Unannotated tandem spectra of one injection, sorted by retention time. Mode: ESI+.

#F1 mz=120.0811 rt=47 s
strong (>30%): 120.0803
medium (5-30%): 119.0891 118.9606

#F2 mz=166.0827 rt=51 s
strong (>30%): 166.0864 120.0801
medium (5-30%): 121.0840
weak (<5%): 162.0100 131.0500 149.0627 84.9591 91.0556 125.9933 120.1396 125.0588 124.0831 119.8331 119.9501

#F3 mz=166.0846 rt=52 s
strong (>30%): 166.0858 120.0806
medium (5-30%): 121.0828
weak (<5%): 103.0543 124.0845 149.0638 149.0940 84.9619 162.0091 131.0507 90.0128

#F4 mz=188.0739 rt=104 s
strong (>30%): 188.0711
medium (5-30%): 170.0625 146.0589 159.1014 181.9539 159.9734
weak (<5%): 125.9826

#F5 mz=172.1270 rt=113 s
strong (>30%): 150.0141 154.1217 164.0351 155.1224 148.0144

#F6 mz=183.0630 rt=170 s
strong (>30%): 183.0663
medium (5-30%): 123.0417 159.9696 161.9735 140.0500 155.0703 160.9655 140.0698 131.9739 178.9827
weak (<5%): 160.9949 155.9860

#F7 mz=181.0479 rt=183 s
strong (>30%): 181.0514
medium (5-30%): 101.0950 153.0535 159.9728
weak (<5%): 171.0582

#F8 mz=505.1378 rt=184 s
strong (>30%): 505.1350
medium (5-30%): 181.0461 365.0823 193.0918 185.0765 270.1464 221.0370 341.2347 191.1391 487.1138 350.1148 360.2410 384.0008 489.2590
weak (<5%): 337.0815 391.1567

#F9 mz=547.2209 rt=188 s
strong (>30%): 547.2128
medium (5-30%): 161.0651 183.0936 241.0256 545.1060 458.9410 133.9729 494.0085 299.0854 321.9212 433.9390 453.9554

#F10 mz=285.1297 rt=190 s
strong (>30%): 285.1336
medium (5-30%): 98.1065 111.0794 235.1178 240.1394 183.0991 98.0685 243.2327 274.9877

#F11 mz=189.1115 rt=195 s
strong (>30%): 189.1101 125.0973
medium (5-30%): 107.0805 113.0600 171.1017 97.1016

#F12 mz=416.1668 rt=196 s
strong (>30%): 416.1687 247.1230 221.1068 222.1177 207.0874 217.0831
medium (5-30%): 219.0904 211.0938 205.0878 163.0699 228.0450 231.0891 285.0630 191.0304 263.0767 167.0645 265.1135 232.1079 196.0937 255.0554 244.0435 91.8897

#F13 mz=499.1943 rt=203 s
strong (>30%): 499.2008
medium (5-30%): 118.0865 343.1659 379.0674 165.0873 203.0583 397.9948 439.1300 329.0896 97.0616 175.0773 478.7020
weak (<5%): 373.1270 454.0125

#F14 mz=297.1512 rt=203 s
strong (>30%): 279.1378 297.1548 261.1270 237.0887 295.1663
medium (5-30%): 238.0984 250.0997 252.1447 133.0623 212.1235 258.2556 172.0874 223.1118 211.1368 269.0315 228.1035 280.1555 260.1328 206.1067 219.0668 223.0768 259.1114

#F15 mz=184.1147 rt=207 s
strong (>30%): 184.1140 161.0997
medium (5-30%): 159.9675 162.1078 156.1348 149.0985 133.9945 97.0945 143.0874 140.0574 141.9536 137.0636 160.9718 97.0516 177.0227 180.1117 163.1037 143.9316 165.0918 113.9607 167.1386 157.1407

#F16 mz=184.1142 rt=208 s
strong (>30%): 184.1154 161.0951 163.1093
medium (5-30%): 156.1383 179.1109 181.1326 131.9717 167.1031 100.9275 113.9637 143.0887
weak (<5%): 98.9675

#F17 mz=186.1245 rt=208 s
strong (>30%): 163.1129 145.1026 164.1172 181.9502 181.1270 127.0936 168.0785 133.0995 180.1152
medium (5-30%): 103.0420 125.0354 163.9377 145.9293 177.0034

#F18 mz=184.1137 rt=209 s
strong (>30%): 184.1150 161.0979
medium (5-30%): 163.1176 159.9705 162.1034 131.9695 101.0452 97.9670 167.0636 119.0842 165.9940 113.0569 161.9046 156.1398 179.1114 130.9677 167.1139
weak (<5%): 143.0947

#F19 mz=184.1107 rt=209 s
strong (>30%): 184.1144
medium (5-30%): 161.0975 159.9691 156.1389 89.0451 81.0707 163.1118 109.0999 141.9565 179.1187

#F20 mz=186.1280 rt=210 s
strong (>30%): 163.1129 162.1025
medium (5-30%): 164.1191 102.0406 169.1236 148.1042 145.1059 181.1221 161.0966 162.0029 186.1245 100.0584 98.9446

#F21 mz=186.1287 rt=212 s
strong (>30%): 163.1135 186.1301
medium (5-30%): 181.1283 127.0939 99.0590 167.1055 161.9658 89.0416 180.0170 161.1013 123.1180 133.0691 77.0071 121.0980 164.1157 145.0979 162.0042 141.9632 163.9379

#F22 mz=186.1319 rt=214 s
strong (>30%): 163.1129 186.1317
medium (5-30%): 181.1270 145.0996 115.0535 107.0556 112.9767 135.9409 139.1105 177.0230 164.1186
weak (<5%): 169.1212 174.0063

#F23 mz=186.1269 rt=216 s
strong (>30%): 163.1153 186.1294
medium (5-30%): 181.1259 145.1009 182.1304 180.1080 164.1138 97.0448 97.9900 105.0738 177.8168 115.0558 107.0593 127.0902
weak (<5%): 84.9595 163.9383

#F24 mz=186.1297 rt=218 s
strong (>30%): 163.1139 186.1308 181.1268
medium (5-30%): 145.1035 164.1190 142.9642 128.0985 97.9873
weak (<5%): 111.0802 95.0183 127.0928 179.0782

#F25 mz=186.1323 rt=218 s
strong (>30%): 186.1309 163.1138
medium (5-30%): 164.1189 181.1200 145.1021 127.0883 182.1220 145.9260 181.9514 107.0911 128.0929 146.9568 161.9788 165.1008 161.0186
weak (<5%): 142.1182 163.9680

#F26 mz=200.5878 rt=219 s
strong (>30%): 113.1059 196.0743 167.1022 198.0345 149.0979 170.0748 199.0385 158.9579 179.0552 177.9776 183.1460

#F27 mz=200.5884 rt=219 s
strong (>30%): 196.0767 198.0374 178.0578 175.1432 191.1317 176.0161 194.0815
medium (5-30%): 195.0878 179.1437 176.9729 155.1069 167.0707

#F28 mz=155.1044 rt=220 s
strong (>30%): 155.1081
medium (5-30%): 119.0842 95.0463 109.0966 95.0877 131.0265 97.9936 99.0784 131.9743 125.9677
weak (<5%): 113.9879

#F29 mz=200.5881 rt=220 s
strong (>30%): 196.0746 178.0721 172.0854 183.0195 191.1370 194.0903 199.0501 176.9769 175.0226

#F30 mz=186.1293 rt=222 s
strong (>30%): 163.1155 186.1309
medium (5-30%): 181.1240 145.1051 83.0850 164.1235 145.0382 103.0577 93.0397 117.9763
weak (<5%): 146.1031 136.9510 168.1103 75.0244 161.0994

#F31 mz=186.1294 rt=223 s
strong (>30%): 186.1299 163.1148 181.1227 145.1017
medium (5-30%): 164.1204 127.0896 167.1079 163.9663 100.0820 97.0525 95.0162 182.1213 97.0730 101.0440 139.0805 150.1011 181.9549
weak (<5%): 144.0758 182.2154

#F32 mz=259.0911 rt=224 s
strong (>30%): 259.0945
medium (5-30%): 257.2467 187.1139 115.0361
weak (<5%): 199.1279

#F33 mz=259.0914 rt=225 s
strong (>30%): 259.0953 177.0511
medium (5-30%): 212.2024 257.2514 217.0533

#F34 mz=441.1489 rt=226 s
strong (>30%): 328.9769 217.1279 227.2040 265.1649 371.1077 135.1103 323.1783 243.0589 399.8764 169.0824 189.1206
medium (5-30%): 124.0477

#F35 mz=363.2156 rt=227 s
strong (>30%): 363.2204 297.1897
medium (5-30%): 241.1630 281.1988 323.0744 121.0636 173.1415 89.0614 270.1875 171.0837 181.0968 309.1993 361.2171 154.0682 267.1738 211.9447 151.0368 269.1890 131.0876 155.0817 281.1746 345.1668

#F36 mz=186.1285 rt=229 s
strong (>30%): 186.1300 163.1139 181.1236
medium (5-30%): 164.1154 182.1281 117.9781 79.0172 84.9560 183.1177
weak (<5%): 76.0242 145.0997 107.0518 162.0176 93.0373 169.1755

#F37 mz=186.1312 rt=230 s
strong (>30%): 186.1304 163.1155 181.1259
medium (5-30%): 145.1010 164.1130 77.0017 168.1123 95.0160 161.9723
weak (<5%): 182.1354

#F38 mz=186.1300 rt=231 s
strong (>30%): 163.1145 186.1311
medium (5-30%): 181.1224 164.1163 127.0952 84.9572 98.0441 163.9384 181.0128 135.0853 107.0534 125.0271 128.9489 182.1193 145.1038
weak (<5%): 183.0357 170.0202

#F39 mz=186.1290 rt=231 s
strong (>30%): 163.1135 186.1307
medium (5-30%): 181.1246 164.1155 145.1020 143.0893 177.0267 113.0217 95.0845
weak (<5%): 107.0855 127.0902 146.1066 162.9535 181.0212 121.0741 182.1243

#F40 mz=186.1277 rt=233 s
strong (>30%): 163.1146 186.1294 181.1251
medium (5-30%): 145.1040 164.1148 182.1251 181.9529 97.0240 79.0209 93.0362 127.0960 143.9959 102.9692
weak (<5%): 89.0380 149.0997 121.0709 183.1225 177.9329 180.0165 76.0238 155.1034 116.9591

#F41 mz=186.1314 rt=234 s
strong (>30%): 163.1142 186.1288 181.1246
medium (5-30%): 164.1143 145.1063 146.9575 165.1176 99.0623
weak (<5%): 127.0889 161.0937 93.0335 182.1225 170.0523 177.0079 145.9505 164.0972 101.9612 164.0608

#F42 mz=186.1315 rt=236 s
strong (>30%): 186.1295 163.1143
medium (5-30%): 145.1026 181.1250 127.0908 181.9445 164.1949
weak (<5%): 165.1038

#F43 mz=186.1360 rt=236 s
strong (>30%): 163.1159 181.1252
medium (5-30%): 145.1031 127.0930 181.9529 164.1238 107.0537 182.1231 94.0331 180.0108 124.0603 161.0976
weak (<5%): 99.0598 93.0363 176.0179

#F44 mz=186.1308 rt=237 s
strong (>30%): 163.1125 186.1300 181.1259
medium (5-30%): 145.1035 164.1232 127.0906 182.1227 94.0380 93.0358 78.0089 107.0524 111.0838 127.0352 143.0884
weak (<5%): 75.0296 169.0795 77.0065 147.0978 167.1409

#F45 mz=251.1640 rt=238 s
strong (>30%): 251.1603
medium (5-30%): 153.1267 247.0896 159.0330

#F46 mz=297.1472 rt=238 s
strong (>30%): 279.1386 297.1450 237.0877
medium (5-30%): 236.0886 261.1299 253.1040 223.0729 199.0720 197.0824 232.9214 281.0803 219.0746 295.1931 192.0733 213.1456 182.0703 280.1459 281.1385 159.0050 218.0728 295.1544 272.9945

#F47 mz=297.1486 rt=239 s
strong (>30%): 297.1447 279.1381 237.0918
medium (5-30%): 211.0725 82.0708 99.0792 219.0906 257.8863 281.1626 193.9565 213.0829 179.0154 233.0961 194.0708 197.0630 219.1169 239.0944 191.0818 248.1277 257.2426 245.0583 255.0959

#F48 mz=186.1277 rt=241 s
strong (>30%): 163.1129 186.1289 181.1290 164.1147 145.1051
medium (5-30%): 121.0723 127.0937 88.0226 161.9661 95.0107 182.1309 163.0019 127.1087 133.9517 128.0861
weak (<5%): 120.0510

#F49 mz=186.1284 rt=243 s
strong (>30%): 186.1311 163.1145
medium (5-30%): 181.1244 127.0922 164.1151
weak (<5%): 145.1109 79.0215 139.0788 182.1222 77.0084 95.0094 93.0354 165.1146 168.0489 181.9462 182.0963

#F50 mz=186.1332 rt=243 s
strong (>30%): 163.1168 186.1304
medium (5-30%): 164.1154 181.1264 145.1046 99.0634 182.1263 127.0857 79.0229 180.0193
weak (<5%): 120.0493 107.0492 75.0260 163.9388 165.1164 103.0546 181.0053 179.2183

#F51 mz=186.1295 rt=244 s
strong (>30%): 163.1144 186.1298 181.1208
medium (5-30%): 145.1038 127.0910 164.1196 165.1171 93.0368 182.1285 135.0843 121.0682 89.0420 151.1392
weak (<5%): 99.0586 141.0820 115.0516 117.0710 170.0514

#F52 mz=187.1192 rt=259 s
strong (>30%): 187.1198 163.1157
medium (5-30%): 145.1012 153.1239 95.0100 181.1230

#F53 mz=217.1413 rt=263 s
strong (>30%): 217.1390 97.1007
medium (5-30%): 197.0964 171.1357 125.0919 153.0861 183.0965

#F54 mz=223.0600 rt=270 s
strong (>30%): 223.0621
medium (5-30%): 177.0547 215.7487 160.9731 199.9971 207.0293 84.9949

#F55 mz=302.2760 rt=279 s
strong (>30%): 266.2500
medium (5-30%): 267.2564 183.1695 284.2590 236.2328 246.2259 273.1163 95.0869 265.2350 241.9916 249.2176 155.0681 248.2408 241.0823 225.0290 264.2443 302.2757 200.1962
weak (<5%): 86.0707

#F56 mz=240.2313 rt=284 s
strong (>30%): 240.2298
medium (5-30%): 172.9440 221.0746 185.0485

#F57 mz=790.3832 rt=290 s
strong (>30%): 387.1813 404.2069 105.0700
medium (5-30%): 267.1230 409.1633 388.1868 405.2080 147.0658 121.0652
weak (<5%): 389.2014 405.2639 401.2368 406.2634 410.1682 129.0580 97.0256 717.2764 286.1030 425.1338 122.0723 370.1667 90.0600

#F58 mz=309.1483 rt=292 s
strong (>30%): 309.1521
medium (5-30%): 251.0633 252.0773 205.1272 216.1187 155.0843 273.0718 292.2347 147.0794 163.0731 179.0806 233.1036 124.0165 175.0715 137.0591 171.0746 239.0511 307.1533 250.1288 207.0868 162.0671 231.1061

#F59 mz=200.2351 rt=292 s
strong (>30%): 200.2365
medium (5-30%): 94.0614

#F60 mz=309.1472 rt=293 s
strong (>30%): 309.1437
medium (5-30%): 277.1169 162.0661 267.1317 165.0564 121.0623 157.0650 127.0756 163.0715 183.0829 247.9679 200.1158 213.0911 235.0700 249.1213 161.0648 269.0893 252.0704 221.1344 207.1379 237.1040 249.0855

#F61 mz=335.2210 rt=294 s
strong (>30%): 335.2178
medium (5-30%): 332.2224 333.1669 331.2099 140.9019 207.8928 215.0625 201.0870 331.1824 191.1035
weak (<5%): 234.9307 274.1091 280.2638 176.0093 301.0719 139.0301 292.2605 213.0935

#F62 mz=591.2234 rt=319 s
strong (>30%): 247.0605 137.0584
medium (5-30%): 327.1506 189.0865 203.1077 327.2055 219.0744 205.0492 175.0749 343.1517 361.1979 188.0825 206.0499 265.0664 328.1665 456.9333 589.4014 229.0481 377.1988 543.2462 401.2373 558.3105

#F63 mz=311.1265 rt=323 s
strong (>30%): 311.1245 309.1633
medium (5-30%): 123.0782 246.1967 116.1087 268.2681 309.2454 244.1875
weak (<5%): 307.2813

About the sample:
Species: Homo sapiens
Mass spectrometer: maXis
Preparation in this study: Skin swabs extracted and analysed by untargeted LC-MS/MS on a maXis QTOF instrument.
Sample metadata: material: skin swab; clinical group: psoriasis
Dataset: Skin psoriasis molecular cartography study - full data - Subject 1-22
